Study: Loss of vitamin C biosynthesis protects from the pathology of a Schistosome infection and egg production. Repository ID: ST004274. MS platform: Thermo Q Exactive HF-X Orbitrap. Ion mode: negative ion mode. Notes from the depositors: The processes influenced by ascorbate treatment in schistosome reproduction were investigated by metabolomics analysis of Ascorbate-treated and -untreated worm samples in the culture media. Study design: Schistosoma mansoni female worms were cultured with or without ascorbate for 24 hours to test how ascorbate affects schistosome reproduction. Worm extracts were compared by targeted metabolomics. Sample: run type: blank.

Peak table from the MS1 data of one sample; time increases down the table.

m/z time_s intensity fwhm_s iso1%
174.041 509 5.2e5 14 -
203.067 509 1.5e5 12 -
185.057 509 1.4e5 10 -
260.999 509 1.2e5 12 -
156.944 509 8.2e4 12 -
258.081 509 7.5e4 6 -
74.025 511 5.2e5 27 -
239.017 511 5.1e5 9 -
121.031 511 4.4e5 7 -
164.012 511 3.3e5 10 -
181.014 511 2.8e5 7 -
351.012 511 2.1e5 6 -
374.157 511 1.3e5 14 -
119.011 511 1.3e5 9 -
366.986 511 1.1e5 7 -
291.083 511 9.0e4 8 -
433.015 511 5.4e4 8 -
276.973 511 4.9e4 13 -
215.067 512 1.0e5 8 -
114.980 512 7.5e4 42 -
247.094 514 1.6e5 9 -
155.038 514 8.0e4 28 -
141.019 514 6.0e4 22 -
169.993 514 6.0e4 8 -
124.004 514 5.9e4 22 -
180.088 514 5.7e4 13 -
302.890 514 4.9e4 20 -
171.077 514 4.8e4 17 -
119.036 515 3.2e5 5 -
255.237 515 2.7e5 13 -
255.310 515 7.8e4 26 -
156.994 515 6.6e4 20 -
164.979 516 8.3e5 6 -
215.033 516 6.8e5 7 -
165.058 516 4.8e5 9 -
243.062 516 4.0e5 9 -
217.030 516 1.8e5 10 -
121.027 516 1.7e5 10 -
257.240 516 1.2e5 24 -
302.948 516 1.0e5 15 -
